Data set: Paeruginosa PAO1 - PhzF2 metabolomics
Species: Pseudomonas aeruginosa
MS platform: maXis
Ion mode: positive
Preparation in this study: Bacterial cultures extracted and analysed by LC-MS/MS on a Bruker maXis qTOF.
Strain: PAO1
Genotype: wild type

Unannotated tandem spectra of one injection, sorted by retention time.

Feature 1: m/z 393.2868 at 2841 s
strong (>30%): 149.0203 243.1200 332.2000

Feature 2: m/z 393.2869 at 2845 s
strong (>30%): 118.0769 121.0228 137.0194 149.0279 236.2378 281.1661 329.2258

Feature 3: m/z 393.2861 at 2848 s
strong (>30%): 137.0590 149.0226 175.0181 184.0493 184.0736 281.1736 335.1839

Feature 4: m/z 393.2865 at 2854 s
strong (>30%): 154.9682 184.0706 185.0901 281.1773 369.3951 391.2243

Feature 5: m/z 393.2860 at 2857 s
strong (>30%): 120.9860 134.0959 149.0223 236.2370 305.1745 364.1092 391.1914

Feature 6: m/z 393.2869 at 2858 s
strong (>30%): 120.9815 122.9292 185.0789 241.0094 265.2641 374.0407 391.2195

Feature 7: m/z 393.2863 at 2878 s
strong (>30%): 120.9902 236.2382 264.2698

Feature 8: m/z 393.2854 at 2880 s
strong (>30%): 149.0238 150.0329 305.1612 391.1905

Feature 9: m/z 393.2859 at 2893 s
strong (>30%): 122.9254 149.0233 214.2616 319.0577 391.1938

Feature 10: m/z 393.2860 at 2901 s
strong (>30%): 124.9971 149.0260 182.2094 236.2364 391.1846

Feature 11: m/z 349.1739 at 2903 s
strong (>30%): 349.1860
medium (5-30%): 349.1275 349.2484

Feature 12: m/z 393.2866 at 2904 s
strong (>30%): 111.0445 149.0206 184.0757 391.1853 391.2302

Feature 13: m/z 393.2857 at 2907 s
strong (>30%): 121.0276 124.9994 149.0268 200.0031 226.9442 281.1764 333.2150 337.1575 358.3651

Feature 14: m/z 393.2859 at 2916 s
strong (>30%): 149.0252 150.0269 282.1747 334.2794 391.1876

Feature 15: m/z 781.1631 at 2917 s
strong (>30%): 184.0733 223.0726 226.9534 355.0691 356.0673 357.0703 358.0668 373.0916 390.3040 643.5139

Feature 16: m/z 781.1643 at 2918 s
strong (>30%): 223.0665 226.9481 237.1507 265.9575 270.9845 281.0665 286.9885 294.9352 355.0642 413.2614

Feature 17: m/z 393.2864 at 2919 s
strong (>30%): 149.0236
medium (5-30%): 121.0317 150.0273 184.0729 281.1685 323.2502

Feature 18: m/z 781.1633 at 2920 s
strong (>30%): 184.0748 224.0664 226.9525 281.0571 356.0738 371.0980 373.1008 430.1020 432.0865 447.1296

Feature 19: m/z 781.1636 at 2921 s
strong (>30%): 184.0716 223.0626 226.9529 356.0716 357.0615 358.0663 359.0295 373.0978 374.1008 413.2617

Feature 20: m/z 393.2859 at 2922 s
strong (>30%): 122.9272 149.0240 150.0267 151.0280 184.0737 289.1414
medium (5-30%): 293.1790 391.1879

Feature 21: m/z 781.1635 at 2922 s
strong (>30%): 225.7895 226.9504 299.0703 301.0596 355.0705 356.0729 357.0748 393.2983 413.2563 432.0815

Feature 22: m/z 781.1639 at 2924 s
strong (>30%): 184.0741 356.0712 357.0682 362.9198 371.1012 372.0992 373.1079 393.2950 394.2970 413.2670

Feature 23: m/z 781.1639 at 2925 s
strong (>30%): 223.0695 226.9539 356.0728 357.0658 372.1050 393.2961 394.3000 413.2693 430.0894 431.0836

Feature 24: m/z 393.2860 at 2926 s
strong (>30%): 149.0229
medium (5-30%): 150.0243 281.1688 323.1401 391.2870

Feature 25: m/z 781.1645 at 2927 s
strong (>30%): 184.0746 224.0618 355.0749 356.0744 357.0635 371.1035 373.0984 393.2953 413.2624 431.0881

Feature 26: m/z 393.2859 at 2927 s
strong (>30%): 149.0238
medium (5-30%): 150.0274 167.0369 184.0727 236.2455 281.1769 323.1577 391.1955 393.2899

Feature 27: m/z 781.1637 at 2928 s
strong (>30%): 355.0704 357.0689 393.2978 394.2950 413.2669
medium (5-30%): 297.0814 356.0707 371.0985 414.2693 430.0805

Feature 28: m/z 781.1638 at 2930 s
strong (>30%): 223.0665 226.9505 355.0696 356.0714 357.0675 373.0989 393.2974 394.3008 413.2640 430.0940

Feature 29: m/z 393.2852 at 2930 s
strong (>30%): 149.0234
medium (5-30%): 91.0527 121.0328 150.0264 151.0010 151.0254 236.2485 238.2484 264.2747 391.2114

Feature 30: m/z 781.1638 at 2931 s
strong (>30%): 297.0846 299.0671 355.0702 357.0693 358.0744 373.0995 393.2979 413.2648
medium (5-30%): 431.0878 432.0782

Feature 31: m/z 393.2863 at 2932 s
strong (>30%): 149.0237
medium (5-30%): 122.0314 150.0257 391.2087

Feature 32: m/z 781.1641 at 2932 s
strong (>30%): 299.0648 355.0729 356.0694 357.0705 371.0998 373.1048 393.2996 413.2660 431.0864 446.1241

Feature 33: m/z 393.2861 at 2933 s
strong (>30%): 149.0238
medium (5-30%): 149.8965 150.0295 151.0272 168.0401 169.0391 391.1871 393.2912

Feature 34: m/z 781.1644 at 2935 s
strong (>30%): 356.0720 371.1017 372.1011 393.2944 394.2975 413.2674
medium (5-30%): 223.0651 226.9498 357.0693 373.0989

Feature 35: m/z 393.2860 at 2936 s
strong (>30%): 149.0241 150.0318
medium (5-30%): 121.0288 151.0306 298.2673 391.1924

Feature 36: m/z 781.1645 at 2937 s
strong (>30%): 223.0692 355.0725 356.0720 357.0700 371.1003 372.1057 373.0942 393.2963 394.3118 413.2644

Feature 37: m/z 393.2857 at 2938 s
strong (>30%): 149.0241
medium (5-30%): 121.0232 150.0269 151.0329 167.0307 184.0750 221.0460 281.1791 391.1930 393.2900

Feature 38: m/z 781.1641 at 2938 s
strong (>30%): 223.0648 355.0708 356.0710 393.2972 394.2975 413.2645
medium (5-30%): 226.9522 301.0592 357.0675 371.1039

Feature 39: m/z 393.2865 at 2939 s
strong (>30%): 149.0229
medium (5-30%): 120.9925 121.0297 150.0279 175.0554 224.0566 391.1972

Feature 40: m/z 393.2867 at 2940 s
strong (>30%): 149.0249
medium (5-30%): 150.0302 184.0768 255.0658 349.1871

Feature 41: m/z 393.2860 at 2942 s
strong (>30%): 149.0242
medium (5-30%): 95.0906 121.0265 150.0326 281.1730 335.1959 377.2150 391.1969

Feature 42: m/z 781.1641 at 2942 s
strong (>30%): 226.9523 355.0692 356.0727 357.0688 360.0418 373.1053 393.2954 413.2661 429.0853
medium (5-30%): 394.3044

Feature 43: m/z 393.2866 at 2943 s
strong (>30%): 149.0244 281.1767 391.1952
medium (5-30%): 106.0642 150.0288 174.1070 355.1537 376.4599

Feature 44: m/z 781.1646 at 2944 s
strong (>30%): 226.9486 286.9974 299.0619 355.0695 356.0705 358.0667 372.1033 393.2993 413.2627 430.0862

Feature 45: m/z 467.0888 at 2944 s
strong (>30%): 129.9877 143.0073 226.9528 329.1686 331.1559 348.3958 399.2917 428.2884 465.2993 465.3719

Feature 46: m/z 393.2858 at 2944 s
strong (>30%): 149.0243 262.1095 391.1901
medium (5-30%): 249.1554 264.2620 281.1733 301.0546 390.3115

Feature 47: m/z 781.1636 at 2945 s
strong (>30%): 355.0699 357.0656 359.0220 371.0991 372.1010 373.1022 393.2966 394.3002 413.2698 431.0854

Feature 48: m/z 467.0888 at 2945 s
strong (>30%): 109.0977 129.9869 158.9635 213.0108 317.1552 329.1805 343.0201 349.1903 399.1828 409.1498

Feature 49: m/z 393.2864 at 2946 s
strong (>30%): 125.0058 149.0237 150.0251 180.9845 281.1749 349.2461 391.1930

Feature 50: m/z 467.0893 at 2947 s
strong (>30%): 128.9562 129.9900 173.1351 197.9835 237.1053 260.0345 260.1563 265.9710 379.2237 465.3398

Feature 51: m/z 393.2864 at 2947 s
strong (>30%): 149.0217 158.9639 281.1876 391.2005
medium (5-30%): 184.0769 253.2749

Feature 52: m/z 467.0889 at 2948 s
strong (>30%): 129.9889 147.0666 150.0491 158.9647 260.1888 316.2293 329.1745 447.3233 464.2731

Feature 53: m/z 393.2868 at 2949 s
strong (>30%): 149.0227 150.0280 281.1729 391.1880 393.2924
medium (5-30%): 142.1127

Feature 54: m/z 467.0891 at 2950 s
strong (>30%): 114.9459 129.9885 158.9631 189.0168 226.9516 242.2119 329.1630 447.3221 453.0428 465.2266

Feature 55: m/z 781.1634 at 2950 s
strong (>30%): 184.0752 223.0651 300.0602 355.0704 356.0730 357.0668 359.0277 372.1066 393.3004 413.2645

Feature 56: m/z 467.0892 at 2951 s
strong (>30%): 123.0463 129.9821 212.0663 217.2079 260.1628 265.9646 329.1662 465.2223

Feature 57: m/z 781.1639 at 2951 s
strong (>30%): 184.0748 281.0563 282.0548 286.9913 355.0686 356.0675 357.0709 371.0993 393.2944 430.9092

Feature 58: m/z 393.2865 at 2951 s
strong (>30%): 114.1331 149.0230 217.1053 281.1739
medium (5-30%): 121.0277 151.0305 247.2388 307.1615 379.3168 391.2001

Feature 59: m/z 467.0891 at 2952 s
strong (>30%): 112.0566 129.9879 150.0668 158.9648 257.2046 329.1711 345.0066 360.0233 465.2249 465.3700

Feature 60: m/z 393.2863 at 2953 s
strong (>30%): 149.0215 184.0703
medium (5-30%): 150.0253 317.3012 391.1927

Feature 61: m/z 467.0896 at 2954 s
strong (>30%): 95.0846 129.9859 147.0661 149.0816 169.0644 223.0605 229.2080 260.1713 301.1408 329.1748

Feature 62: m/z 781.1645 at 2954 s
strong (>30%): 184.0734 223.0648 226.9525 283.0538 356.0774 357.0691 372.1088 373.0990 393.2910 413.2638

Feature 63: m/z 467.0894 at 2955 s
strong (>30%): 129.9862 171.0117 175.1475 197.9766 199.0703 265.9642 326.9828 362.0274 427.2907 465.2375

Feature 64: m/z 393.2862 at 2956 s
strong (>30%): 149.0239
medium (5-30%): 150.0266 236.2729 281.1708 333.2327 391.1872

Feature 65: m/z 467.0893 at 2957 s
strong (>30%): 129.9879 158.9689 260.1692 465.3588
medium (5-30%): 243.2170 265.9710 300.7172 330.0190 361.0238 465.2238

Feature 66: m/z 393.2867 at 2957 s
strong (>30%): 145.0430 149.0228 167.0336
medium (5-30%): 281.1701 391.1994

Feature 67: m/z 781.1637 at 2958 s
strong (>30%): 174.9504 184.0706 226.9520 294.9430 355.0737 357.0722 393.2942 413.2676 430.1006 641.4847

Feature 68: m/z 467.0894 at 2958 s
strong (>30%): 90.9809 129.9876 147.1173 158.9653 189.0145 226.9656 244.2654 270.2430 343.0251 465.2274

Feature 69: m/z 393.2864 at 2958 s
strong (>30%): 149.0244
medium (5-30%): 216.0756

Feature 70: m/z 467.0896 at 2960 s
strong (>30%): 129.9879 158.9647 219.0580 226.9488 329.0936 359.0297 396.2349 401.2178 465.1484 465.2325

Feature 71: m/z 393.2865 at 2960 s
strong (>30%): 149.0244 391.1913
medium (5-30%): 121.0276 130.9964 150.0278 250.2556 281.1692 391.3106

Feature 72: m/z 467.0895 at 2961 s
strong (>30%): 151.0547 226.9520 324.9937 352.1507 360.0365 361.0255 365.1720 384.8507 399.1646 464.2518

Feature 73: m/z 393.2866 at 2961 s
strong (>30%): 149.0236 151.0351 184.0728 281.1779 283.1841 324.2664 389.4635 391.2141

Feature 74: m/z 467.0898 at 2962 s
strong (>30%): 149.0549 171.0090 231.1750 238.2330 311.3008 329.2337 399.2599 437.5348 465.2410 465.3648

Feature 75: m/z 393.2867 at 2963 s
strong (>30%): 149.0216 281.1745 332.2387
medium (5-30%): 227.1925 236.2269 271.1942 374.1982

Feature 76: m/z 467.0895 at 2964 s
strong (>30%): 129.9873 140.1422 168.1143 226.9467 229.0515 288.1951 301.0546 329.1676 343.0152 452.0440

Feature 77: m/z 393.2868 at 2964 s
strong (>30%): 97.1039 99.1148 160.0812 169.0489 235.0762 244.9362 281.1733 358.2139
medium (5-30%): 149.0229 391.1925

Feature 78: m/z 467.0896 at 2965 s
strong (>30%): 149.0461 158.9597 171.0089 226.0488 226.9466 326.9894 343.0236 385.3107 453.7024 461.4478

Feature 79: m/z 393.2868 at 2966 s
strong (>30%): 149.0233 184.0774 280.1970 281.1734 305.1565 354.1681
medium (5-30%): 282.1779 391.1946

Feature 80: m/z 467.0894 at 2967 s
strong (>30%): 90.9768 151.0424 153.0480 158.9684 198.9552 315.1400 361.0306 420.3382 460.4577 465.3932

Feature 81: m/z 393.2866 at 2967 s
strong (>30%): 94.0559 149.0242 281.1726 282.1831
medium (5-30%): 150.0219 375.2259

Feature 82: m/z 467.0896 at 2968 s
strong (>30%): 129.9857 149.0482 197.9726 227.0401 285.2160 322.1615 329.1763 343.0179 391.2950 465.3632

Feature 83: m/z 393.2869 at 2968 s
strong (>30%): 107.0886 149.0250 184.0738 264.2713 266.2889 281.1743 282.1797 391.1864

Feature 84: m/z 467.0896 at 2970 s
strong (>30%): 129.9869 158.9654
medium (5-30%): 128.9560 140.1480 147.0613 149.0517 318.1548 393.1807 397.3434 401.3367

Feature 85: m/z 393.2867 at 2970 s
strong (>30%): 149.0241 150.0276 172.9910 184.0780 263.1375 281.1740 391.2078

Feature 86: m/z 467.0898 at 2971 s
strong (>30%): 90.9748 121.0644 129.9890 150.0468 226.9542 242.2174 329.1807 354.2989 361.0273 451.9969

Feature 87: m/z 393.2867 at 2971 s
strong (>30%): 149.0252 281.1687 391.1959
medium (5-30%): 282.1740 321.8392

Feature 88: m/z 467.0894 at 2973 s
strong (>30%): 100.0734 125.0927 129.9892 147.0735 149.0478 158.9655 226.9482 337.8148 343.0233 357.1501

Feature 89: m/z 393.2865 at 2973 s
strong (>30%): 120.9707 121.0341 124.0806 149.0237 184.0741 185.0818 191.1084 281.1758 377.9004

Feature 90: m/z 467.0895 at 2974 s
strong (>30%): 158.9659 197.9723 226.9521 361.0164 399.1666 453.3478 465.2304

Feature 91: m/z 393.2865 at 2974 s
strong (>30%): 149.0268 158.9639 169.0544 184.0823 260.1338 281.1711 282.2183 305.1920 391.1920

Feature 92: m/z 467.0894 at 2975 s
strong (>30%): 141.1162 158.9638 168.0939 197.9722 225.0728 277.1504 441.9511 464.8951

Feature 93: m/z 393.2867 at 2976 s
strong (>30%): 149.0238 226.9681 257.0577 264.2743 281.1787

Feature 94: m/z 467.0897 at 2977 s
strong (>30%): 129.9876 158.9654 189.0199 207.0352 226.9530 254.2667 329.1747

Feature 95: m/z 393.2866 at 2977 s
strong (>30%): 149.0222 151.0453 250.2559 281.1735 350.1880 391.1836

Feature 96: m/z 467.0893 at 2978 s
strong (>30%): 129.9861 216.9912 226.9575 355.0831 464.2877
medium (5-30%): 135.0025 158.9657 298.2708 361.0198 465.2242

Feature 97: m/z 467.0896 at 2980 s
strong (>30%): 90.9807 129.9879 147.0615 226.9486 362.0218

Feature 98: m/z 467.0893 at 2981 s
strong (>30%): 100.0673 129.9910 158.9647 172.1134 215.1843 226.9588 332.1518 355.0742 359.0198 464.4731

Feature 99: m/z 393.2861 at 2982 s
strong (>30%): 123.0417 149.0218 150.0300 185.0816 281.1753 391.1967

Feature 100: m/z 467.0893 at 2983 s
strong (>30%): 158.9654 226.9569 256.0734 290.2106 330.1979 361.0271 397.1888 426.3074 448.2222 465.3040
